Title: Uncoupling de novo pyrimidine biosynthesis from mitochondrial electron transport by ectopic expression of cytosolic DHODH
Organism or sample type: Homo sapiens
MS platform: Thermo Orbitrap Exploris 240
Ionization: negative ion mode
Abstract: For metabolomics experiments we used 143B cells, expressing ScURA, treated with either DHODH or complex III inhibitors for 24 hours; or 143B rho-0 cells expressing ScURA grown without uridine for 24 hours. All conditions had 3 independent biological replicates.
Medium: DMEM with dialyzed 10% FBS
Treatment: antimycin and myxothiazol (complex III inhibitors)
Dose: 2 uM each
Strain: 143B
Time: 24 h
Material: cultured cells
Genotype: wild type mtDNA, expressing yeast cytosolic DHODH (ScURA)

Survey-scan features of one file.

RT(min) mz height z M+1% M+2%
9.21 63.809 1.4e5 - - -
9.23 566.051 1.7e6 1 31 -
9.24 701.942 8.8e5 - - -
9.24 184.002 4.5e5 - - -
9.24 280.450 3.1e5 - - -
9.24 543.935 2.2e5 - - -
9.24 236.903 1.8e5 - - -
9.24 263.977 1.5e5 - - -
9.26 263.475 1.1e6 - - -
9.26 500.971 3.7e5 - - -
9.26 625.934 2.5e5 - - -
9.26 659.885 2.2e5 - - -
9.27 562.906 3.9e5 - - -
9.27 426.013 2.8e5 - - -
9.27 641.912 2.4e5 - - -
9.27 87.045 2.2e5 - - -
9.27 545.968 1.8e5 - - -
9.27 199.000 1.3e5 - - -
9.29 280.949 2.3e5 - - -
9.29 170.997 2.2e5 - - -
9.29 821.900 1.9e5 - - -
9.31 625.948 9.9e5 - - -
9.31 561.908 5.7e5 - - -
9.31 527.970 4.3e5 - - -
9.32 319.044 2.7e5 - - -
9.34 723.925 5.1e5 - - -
9.34 308.978 2.0e5 - - -
9.34 197.895 1.8e5 - - -
9.35 80.965 5.8e5 - - -
9.35 152.986 3.5e5 - - -
9.35 255.224 2.2e5 - - -
9.35 681.952 2.1e5 - - -
9.35 626.951 1.7e5 - - -
9.35 200.174 1.5e5 - - -
9.37 237.134 2.9e5 - - -
9.37 82.030 1.9e5 - - -
9.37 89.043 1.6e5 - - -
9.37 430.993 1.6e5 - - -
9.37 362.050 1.3e5 - - -
9.38 392.892 2.6e5 - - -
9.38 71.014 1.8e5 - - -
9.38 766.018 1.5e5 - - -
9.40 163.062 2.9e5 - - -
9.40 742.068 2.6e5 - - -
9.40 356.989 2.6e5 - - -
9.42 454.976 7.0e5 - - -
9.42 61.000 5.8e5 - - -
9.42 226.864 4.2e5 - - -
9.42 417.020 1.5e5 - - -
9.42 169.087 1.2e5 - - -
9.43 60.986 6.0e5 - - -
9.43 275.089 3.5e5 - - -
9.43 213.186 1.6e5 - - -
9.45 519.052 9.3e5 - - -
9.45 103.999 1.8e5 - - -
9.46 476.958 5.0e5 - - -
9.46 574.935 4.9e5 - - -
9.46 434.986 4.1e5 - - -
9.46 269.249 2.3e5 - - -
9.46 143.108 2.3e5 - - -
9.46 185.082 1.8e5 - - -
9.48 563.113 7.7e5 1 20 -
9.48 378.981 4.2e5 - - -
9.48 197.895 1.9e5 - - -
9.49 61.000 6.7e5 - - -
9.51 285.073 8.8e5 - - -
9.51 236.903 1.8e5 - - -
9.51 134.047 1.6e5 - - -
9.53 489.076 4.5e5 - - -
9.53 445.015 1.9e5 - - -
9.53 131.035 1.6e5 - - -
9.54 401.050 7.0e5 - - -
9.54 304.087 5.3e5 - - -
9.56 336.887 3.0e5 - - -
9.56 238.910 2.4e5 - - -
9.56 532.841 2.0e5 - - -
9.56 171.066 1.6e5 - - -
9.57 402.010 5.3e5 - - -
9.59 165.041 1.7e5 - - -
9.59 205.160 1.4e5 - - -
9.59 166.994 1.4e5 - - -
9.60 168.981 2.7e5 - - -
9.60 434.864 2.7e5 - - -
9.60 271.228 2.1e5 - - -
9.60 284.911 1.9e5 - - -
9.62 198.918 2.9e5 - - -
9.62 294.916 2.1e5 - - -
9.62 612.148 1.4e5 - - -
9.63 282.953 4.2e5 - - -
9.63 669.059 3.8e5 - - -
9.65 100.986 2.0e5 - - -
9.67 611.144 6.3e5 - - -
9.67 60.986 6.2e5 - - -
9.67 60.999 5.4e5 - - -
9.67 199.134 2.2e5 - - -
9.68 667.064 6.9e5 1 33 -
9.68 128.035 6.2e5 - - -
9.68 308.057 2.7e5 - - -
9.70 744.084 4.2e5 - - -
9.70 465.982 2.6e5 - - -
9.70 333.028 2.3e5 - - -
9.70 275.089 2.3e5 - - -
9.70 216.919 1.6e5 - - -
9.71 80.965 6.4e5 - - -
9.71 281.161 2.1e5 - - -
9.73 174.947 2.4e5 - - -
9.73 136.962 2.1e5 - - -
9.75 185.155 1.6e5 - - -
9.76 293.176 1.4e5 - - -
9.78 226.864 5.0e5 - - -
9.78 261.073 3.8e5 - - -
9.78 588.075 3.7e5 - - -
9.78 180.981 1.9e5 - - -
9.78 113.024 1.6e5 - - -
9.78 121.030 1.3e5 - - -
9.79 165.041 1.9e5 - - -
9.82 247.057 8.7e5 - - -
9.82 88.988 3.4e5 - - -
9.82 185.082 2.6e5 - - -
9.82 102.056 1.7e5 - - -
9.82 143.108 1.4e5 - - -
9.86 430.993 1.9e5 - - -
9.87 228.051 8.2e5 - - -
9.87 199.134 1.9e5 - - -
9.87 580.939 1.7e5 - - -
9.89 111.009 9.2e5 - - -
9.89 602.921 6.2e5 - - -
9.89 202.950 2.4e5 - - -
9.90 196.895 1.6e6 - - -
9.90 344.029 1.2e6 - - -
9.90 504.943 8.4e5 - - -
9.90 138.971 2.6e5 - - -
9.90 180.981 1.3e5 - - -
9.92 402.994 7.1e5 - - -
9.92 264.942 3.8e5 - - -
9.92 373.987 2.0e5 - - -
9.93 504.930 5.7e5 1 29 -
9.93 288.987 4.8e5 - - -
9.93 251.962 4.7e5 - - -
9.93 538.880 2.3e5 - - -
9.93 539.878 1.8e5 - - -
9.93 372.992 1.7e5 - - -
9.93 199.098 1.6e5 - - -
9.95 196.932 3.0e5 - - -
9.95 118.942 2.9e5 - - -
9.95 89.043 2.1e5 - - -
9.95 195.927 2.0e5 - - -
9.95 187.098 1.5e5 - - -
9.96 196.923 1.3e6 - - -
9.96 472.976 3.5e5 - - -
9.96 157.123 3.3e5 - - -
9.96 85.030 2.6e5 - - -
9.96 758.986 2.4e5 - - -
9.96 255.224 1.7e5 - - -
9.98 272.924 4.1e5 - - -
9.98 281.161 2.6e5 - - -
10.00 216.909 9.6e5 - - -
10.00 98.956 5.8e5 - - -
10.00 602.909 5.4e5 - - -
10.00 539.984 2.6e5 - - -
10.01 173.009 1.2e6 - - -
10.01 442.016 9.2e5 - - -
10.01 216.919 3.1e5 - - -
10.01 269.249 1.8e5 - - -
10.03 184.961 2.4e5 - - -
10.03 296.999 2.2e5 - - -
10.03 174.937 2.1e5 - - -
10.04 60.986 6.9e5 - - -
10.04 171.066 1.7e5 - - -
10.04 185.082 1.6e5 - - -
10.06 194.937 6.6e5 - - -
10.06 129.019 4.0e5 - - -
10.07 196.885 5.8e5 - - -
10.09 176.936 2.3e5 - - -
10.09 82.030 2.1e5 - - -
10.11 128.997 2.6e5 - - -
10.12 98.967 6.0e5 - - -
10.12 90.971 2.7e5 - - -
10.14 458.947 3.0e5 - - -
10.14 306.077 2.2e5 - - -
10.14 199.000 2.0e5 - - -
10.14 191.023 1.9e5 - - -
10.15 604.070 7.4e5 - - -
10.15 503.947 2.1e5 - - -
10.18 503.959 4.6e5 - - -
10.18 360.970 3.5e5 - - -
10.18 579.954 3.5e5 - - -
10.20 601.936 5.6e5 - - -
10.20 198.918 1.2e5 - - -
10.23 176.936 3.4e5 - - -
10.23 339.991 3.3e5 - - -
10.25 194.946 4.7e5 - - -
10.29 115.040 4.7e5 - - -
10.31 264.952 3.7e5 - - -
10.31 71.014 2.3e5 - - -
10.31 199.134 2.0e5 - - -
10.31 294.916 1.8e5 - - -
10.32 368.999 5.1e5 - - -
10.32 115.076 1.4e5 - - -
10.36 173.009 4.9e5 - - -
10.36 121.030 1.3e5 - - -
10.37 213.186 1.5e5 - - -
10.39 61.004 2.8e5 - - -
10.39 131.035 2.1e5 - - -
10.39 198.918 1.5e5 - - -
10.40 60.999 5.0e5 - - -
10.40 195.906 1.8e5 - - -
10.40 392.892 1.6e5 - - -
10.42 60.987 7.5e5 - - -
10.44 94.981 8.1e5 - - -
10.44 399.009 2.3e5 - - -
10.44 285.271 2.1e5 - - -
10.45 196.938 3.7e5 - - -
10.45 100.986 3.0e5 - - -
10.45 238.910 1.9e5 - - -
10.45 224.916 1.8e5 - - -
10.45 271.228 1.5e5 - - -
10.47 294.915 3.0e5 - - -
10.47 269.249 2.2e5 - - -
10.48 216.928 4.4e5 - - -
10.48 118.952 2.5e5 - - -
10.48 316.897 1.7e5 - - -
10.50 61.000 6.4e5 - - -
10.51 60.987 6.1e5 - - -
10.51 239.140 3.1e5 - - -
10.55 165.041 1.9e5 - - -
10.55 306.077 1.7e5 - - -
10.56 101.061 1.7e6 - - -
10.56 641.942 3.4e5 - - -
10.56 85.029 2.6e5 - - -
10.58 88.004 2.6e5 - - -
10.59 82.030 1.9e5 - - -
10.61 64.337 5.4e5 - - -
10.61 698.986 2.7e5 - - -
10.61 274.872 2.5e5 - - -
10.62 543.965 1.1e6 - - -
10.62 601.009 7.8e5 - - -
10.62 697.947 2.7e5 - - -
10.62 184.961 2.2e5 - - -
10.64 194.900 1.3e5 - - -
10.64 134.047 1.3e5 - - -
10.66 195.906 2.0e5 - - -
10.67 196.895 1.5e6 - - -
10.67 543.952 6.4e5 - - -
10.67 577.903 4.5e5 - - -
10.67 274.882 3.0e5 - - -
10.67 84.009 2.9e5 - - -
10.67 559.930 2.6e5 - - -
10.67 622.991 2.5e5 - - -
10.69 165.041 2.7e5 - - -
10.69 156.946 2.1e5 - - -
10.72 226.864 4.5e5 - - -
10.72 578.901 3.0e5 - - -
10.72 87.045 3.0e5 - - -
10.72 185.082 1.9e5 - - -
10.73 143.108 1.6e5 - - -
10.75 116.929 1.7e6 - - -
10.75 194.906 1.4e6 - - -
10.75 197.895 2.9e5 - - -
10.75 430.993 1.8e5 - - -
10.77 61.000 6.1e5 - - -
10.77 306.077 2.0e5 - - -
10.77 272.934 1.7e5 - - -
10.78 237.124 4.5e5 - - -
10.78 196.938 3.7e5 - - -
10.78 85.030 1.7e5 - - -
10.80 156.946 2.6e5 - - -
10.80 178.903 1.6e5 - - -
10.80 88.004 1.5e5 - - -
10.83 224.916 2.6e5 - - -
10.84 61.000 6.3e5 - - -
10.84 226.862 5.6e5 - - -
10.84 117.929 3.3e5 - - -
10.84 89.043 2.0e5 - - -
10.86 90.971 2.3e5 - - -
10.86 199.134 2.3e5 - - -
10.89 166.054 5.5e5 - - -
10.89 281.161 2.3e5 - - -
10.89 131.071 2.1e5 - - -
10.89 61.010 1.5e5 - - -
10.89 161.046 1.0e5 - - -
10.91 176.936 1.2e5 - - -
10.92 60.986 5.9e5 - - -
10.92 61.005 1.6e5 - - -
10.94 216.928 2.4e5 - - -
10.94 60.969 1.5e5 - - -
10.95 111.009 1.7e5 - - -
10.99 103.999 1.3e5 - - -
11.00 166.994 1.4e5 - - -
11.00 102.056 1.3e5 - - -
11.02 85.030 2.2e5 - - -
11.02 96.009 1.5e5 - - -
11.03 82.030 1.9e5 - - -
11.07 158.944 2.3e5 - - -
11.08 226.864 4.0e5 - - -
11.08 71.014 2.2e5 - - -
11.10 87.045 2.4e5 - - -
11.11 60.991 7.9e5 - - -
11.11 153.067 4.3e5 - - -
11.11 430.993 2.3e5 - - -
11.13 61.000 7.3e5 - - -
11.14 394.884 1.8e5 - - -
11.14 131.035 1.6e5 - - -
11.14 330.999 1.3e5 - - -
11.16 196.939 8.4e5 - - -
11.16 225.007 2.1e5 - - -
11.17 240.051 2.1e5 - - -
11.19 342.043 3.5e5 - - -
11.21 321.066 6.5e5 - - -
11.21 303.055 1.7e5 - - -
11.21 153.127 1.2e5 - - -
11.22 75.009 6.3e5 - - -
11.22 518.008 2.4e5 - - -
11.22 171.066 1.7e5 - - -
11.24 419.987 3.9e5 - - -
11.24 271.228 2.5e5 - - -
11.24 88.004 2.4e5 - - -
11.24 281.161 2.4e5 - - -
11.25 297.244 3.2e5 - - -
11.25 255.224 2.3e5 - - -
11.25 175.960 1.2e5 - - -
11.27 302.052 1.5e6 - - -
11.27 496.026 5.0e5 - - -
11.27 87.045 2.0e5 - - -
11.27 213.186 1.7e5 - - -
11.27 185.082 1.3e5 - - -
11.28 269.249 2.1e5 - - -
11.28 285.271 1.9e5 - - -
11.28 344.319 1.7e5 - - -
11.30 96.960 2.2e5 - - -
11.30 165.041 2.0e5 - - -
11.31 316.897 3.0e5 - - -
11.31 128.997 2.4e5 - - -
11.31 88.040 2.0e5 - - -
11.35 392.892 1.2e5 - - -
11.38 343.043 5.8e5 - - -
11.38 492.861 2.5e5 - - -
11.38 185.091 1.4e5 - - -
11.39 416.866 2.5e5 - - -
11.39 90.971 1.8e5 - - -
11.41 145.098 2.7e5 - - -
11.42 60.009 5.5e5 - - -
11.42 71.014 1.9e5 - - -
11.44 195.906 2.5e5 - - -
11.44 365.025 2.5e5 - - -
11.45 116.929 1.4e6 - - -
11.45 194.906 1.0e6 - - -
11.45 89.043 1.5e5 - - -
11.47 470.879 3.7e5 - - -
11.49 216.854 2.5e5 - - -
11.49 265.057 1.7e5 - - -
11.50 60.986 6.6e5 - - -
11.50 60.009 6.0e5 - - -
11.50 270.216 1.6e5 - - -
11.52 111.020 1.4e5 - - -
11.53 294.916 4.9e5 - - -
11.55 213.150 2.1e5 - - -
11.55 131.071 1.6e5 - - -
11.57 249.885 2.0e5 - - -
11.57 82.030 1.7e5 - - -
11.58 196.895 1.1e6 - - -
11.58 185.155 1.8e5 - - -
11.58 668.825 1.5e5 - - -
11.60 592.830 1.9e5 - - -
11.61 226.864 3.8e5 - - -
11.61 96.009 1.7e5 - - -
11.63 88.004 1.8e5 - - -
11.64 199.000 2.0e5 - - -
11.64 724.831 1.7e5 - - -
11.66 60.986 5.4e5 - - -
11.66 272.924 1.9e5 - - -
11.67 430.993 1.5e5 - - -
11.67 60.978 1.4e5 - - -
11.69 185.082 1.9e5 - - -
11.71 394.884 6.3e5 - - -
11.71 344.319 3.2e5 - - -
11.72 112.986 1.7e6 - - -
11.72 85.030 2.2e5 - - -
11.72 285.271 2.1e5 - - -
11.75 271.228 2.2e5 - - -
11.75 270.216 1.6e5 - - -
11.75 548.854 1.5e5 - - -
11.77 371.050 3.2e5 - - -
11.78 525.032 3.4e5 - - -
11.78 199.134 2.4e5 - - -
11.78 165.041 2.2e5 - - -
11.80 112.937 4.9e5 - - -
11.80 84.009 2.7e5 - - -
11.83 60.999 4.1e5 - - -
11.83 131.083 1.6e5 - - -
11.83 161.046 1.2e5 - - -
11.85 154.062 1.7e5 - - -
11.85 568.996 1.4e5 - - -
11.86 547.014 3.7e5 - - -
11.86 213.150 1.7e5 - - -
11.86 216.925 1.5e5 - - -
11.86 392.876 1.5e5 - - -
11.88 166.994 2.1e5 - - -
11.88 88.004 1.7e5 - - -
11.89 226.864 4.3e5 - - -
